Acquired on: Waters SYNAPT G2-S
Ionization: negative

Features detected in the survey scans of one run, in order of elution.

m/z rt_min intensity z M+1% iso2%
389.219 6.47 8.1e2 - - -
299.187 6.47 5.5e2 - - -
284.151 6.47 5.5e2 - - -
447.130 6.47 5.2e2 - - -
330.138 6.47 4.5e2 - - -
318.138 6.47 3.8e2 - - -
411.203 6.49 1.9e3 1 18 -
272.151 6.49 1.8e3 - - -
370.985 6.49 5.6e2 - - -
183.103 6.49 4.8e2 - - -
348.185 6.49 4.4e2 - - -
453.213 6.49 3.8e2 - - -
481.207 6.49 3.7e2 - - -
719.316 6.51 4.9e3 2 69 -
215.129 6.51 3.4e3 - - -
696.313 6.51 3.0e3 - - -
356.154 6.51 2.9e3 - - -
222.114 6.51 2.4e3 - - -
364.998 6.51 2.0e3 1 21 -
369.123 6.51 1.8e3 - - -
285.041 6.51 1.6e3 - - -
386.165 6.51 1.1e3 - - -
265.110 6.51 1.0e3 - - -
313.167 6.51 6.9e2 - - -
393.029 6.51 6.7e2 - - -
431.187 6.51 5.9e2 - - -
315.180 6.51 5.5e2 - - -
465.218 6.51 4.4e2 - - -
256.155 6.52 4.8e3 - - -
385.188 6.52 2.2e3 - - -
201.113 6.52 1.5e3 - - -
255.160 6.52 1.4e3 - - -
295.156 6.52 1.3e3 - - -
429.214 6.52 1.3e3 - - -
265.145 6.52 1.1e3 - - -
536.253 6.52 9.2e2 - - -
313.072 6.52 7.7e2 - - -
285.171 6.52 5.3e2 - - -
375.166 6.52 5.2e2 - - -
319.029 6.52 4.9e2 - - -
282.171 6.52 4.6e2 - - -
411.076 6.52 3.1e2 - - -
259.027 6.52 3.0e2 - - -
270.171 6.54 3.2e3 - - -
419.230 6.54 2.8e3 1 21 -
500.227 6.54 2.0e3 - - -
437.182 6.54 1.5e3 - - -
349.203 6.54 1.4e3 - - -
116.035 6.54 1.1e3 - - -
299.056 6.54 1.1e3 - - -
288.091 6.54 1.0e3 - - -
499.178 6.54 8.1e2 - - -
320.100 6.54 6.3e2 - - -
248.130 6.54 6.0e2 - - -
489.174 6.54 5.1e2 - - -
393.192 6.54 5.1e2 - - -
181.123 6.54 5.0e2 - - -
391.197 6.54 5.0e2 - - -
339.055 6.54 3.6e2 - - -
511.257 6.54 3.3e2 - - -
498.080 6.54 3.2e2 - - -
367.050 6.56 1.7e3 1 30 -
421.162 6.56 9.9e2 - - -
213.023 6.56 7.4e2 - - -
373.188 6.56 7.4e2 - - -
333.149 6.56 5.8e2 - - -
469.169 6.56 5.5e2 - - -
527.055 6.56 4.3e2 - - -
257.177 6.56 4.1e2 - - -
323.189 6.56 3.3e2 - - -
215.129 6.58 5.0e3 - - -
403.235 6.58 3.7e3 - - -
371.134 6.58 2.2e3 - - -
346.170 6.58 2.0e3 - - -
283.119 6.58 1.5e3 1 18 -
327.109 6.58 1.1e3 - - -
483.223 6.58 1.1e3 - - -
333.009 6.58 7.0e2 - - -
421.191 6.58 6.1e2 - - -
427.163 6.58 6.0e2 - - -
361.187 6.58 4.7e2 - - -
236.093 6.58 4.5e2 - - -
539.256 6.58 3.4e2 - - -
249.085 6.58 3.0e2 - - -
162.023 6.59 1.9e3 - - -
525.036 6.59 1.9e3 1 40 -
193.035 6.59 1.8e3 - - -
451.161 6.59 1.3e3 - - -
362.071 6.59 1.1e3 - - -
507.154 6.59 8.7e2 - - -
357.151 6.59 8.7e2 - - -
403.198 6.59 6.8e2 - - -
343.141 6.59 6.6e2 - - -
392.993 6.59 5.0e2 - - -
308.150 6.59 4.2e2 - - -
279.161 6.59 3.6e2 - - -
277.001 6.59 3.3e2 - - -
237.150 6.59 3.2e2 - - -
227.129 6.62 4.8e3 1 12 -
199.134 6.62 2.3e3 - - -
288.128 6.62 2.0e3 - - -
425.183 6.62 1.7e3 1 32 -
251.130 6.62 1.1e3 - - -
249.112 6.62 8.9e2 - - -
314.108 6.62 8.7e2 - - -
460.255 6.62 7.4e2 - - -
319.123 6.62 5.4e2 - - -
378.160 6.62 4.2e2 - - -
391.234 6.62 4.1e2 - - -
329.198 6.62 4.0e2 - - -
376.179 6.62 3.6e2 - - -
314.199 6.62 3.6e2 - - -
351.149 6.64 3.0e3 - - -
513.142 6.64 3.0e3 - - -
225.113 6.64 1.7e3 - - -
269.140 6.64 1.7e3 - - -
375.016 6.64 1.6e3 1 24 -
451.199 6.64 1.1e3 - - -
423.206 6.64 6.6e2 - - -
269.176 6.64 6.2e2 - - -
283.192 6.64 5.8e2 - - -
460.233 6.64 5.1e2 - - -
371.170 6.64 5.0e2 - - -
307.119 6.64 4.7e2 - - -
236.128 6.64 3.8e2 - - -
381.030 6.64 3.5e2 - - -
270.171 6.66 3.4e3 - - -
157.123 6.66 1.7e3 - - -
387.166 6.66 7.7e2 - - -
367.214 6.66 5.3e2 - - -
358.171 6.66 4.2e2 - - -
389.219 6.66 4.2e2 - - -
455.195 6.66 4.0e2 - - -
602.230 6.66 3.7e2 - - -
447.206 6.66 3.1e2 - - -
271.155 6.67 1.8e3 - - -
365.162 6.67 1.5e3 - - -
367.140 6.67 1.2e3 - - -
402.171 6.67 1.0e3 - - -
377.159 6.67 9.4e2 - - -
273.171 6.67 8.9e2 - - -
241.018 6.67 7.7e2 - - -
283.155 6.67 6.3e2 - - -
127.112 6.67 6.1e2 - - -
373.260 6.67 5.7e2 - - -
418.227 6.67 4.1e2 - - -
513.270 6.67 3.3e2 - - -
254.140 6.69 4.9e3 1 14 -
379.144 6.69 2.3e3 - - -
404.175 6.69 2.0e3 - - -
299.096 6.69 1.8e3 1 22 -
397.061 6.69 1.2e3 1 33 -
267.160 6.69 1.1e3 - - -
279.125 6.69 1.1e3 - - -
264.127 6.69 8.5e2 - - -
385.087 6.69 8.4e2 - - -
209.119 6.69 8.1e2 - - -
179.108 6.69 4.5e2 - - -
666.322 6.69 3.6e2 - - -
335.147 6.69 3.1e2 - - -
385.188 6.71 5.0e3 - - -
305.161 6.71 3.6e3 - - -
417.214 6.71 3.0e3 - - -
509.241 6.71 1.2e3 - - -
419.229 6.71 9.2e2 - - -
407.172 6.71 8.8e2 - - -
318.135 6.71 7.5e2 - - -
298.055 6.71 6.4e2 - - -
431.173 6.71 6.3e2 - - -
399.166 6.71 3.7e2 - - -
447.223 6.71 3.1e2 - - -
197.155 6.72 4.8e3 - - -
429.214 6.72 2.3e3 - - -
265.145 6.72 2.1e3 - - -
319.123 6.72 1.2e3 - - -
539.251 6.72 1.1e3 - - -
278.140 6.72 5.4e2 - - -
554.107 6.72 5.0e2 - - -
497.274 6.72 3.6e2 - - -
199.134 6.74 2.1e3 - - -
294.172 6.74 7.5e2 - - -
225.150 6.74 6.2e2 - - -
257.176 6.74 5.1e2 - - -
282.172 6.74 4.2e2 - - -
366.197 6.76 8.3e2 - - -
456.172 6.76 7.7e2 - - -
347.169 6.76 7.2e2 - - -
257.140 6.76 4.6e2 - - -
339.183 6.76 3.9e2 - - -
382.196 6.76 3.5e2 - - -
411.241 6.76 3.2e2 - - -
403.234 6.78 3.0e3 1 23 -
544.297 6.78 3.0e3 1 31 11
268.156 6.78 2.4e3 - - -
553.104 6.78 2.1e3 - - -
345.156 6.78 1.9e3 - - -
385.149 6.78 1.4e3 - - -
377.176 6.78 1.1e3 - - -
621.330 6.78 1.0e3 - - -
363.218 6.78 9.1e2 - - -
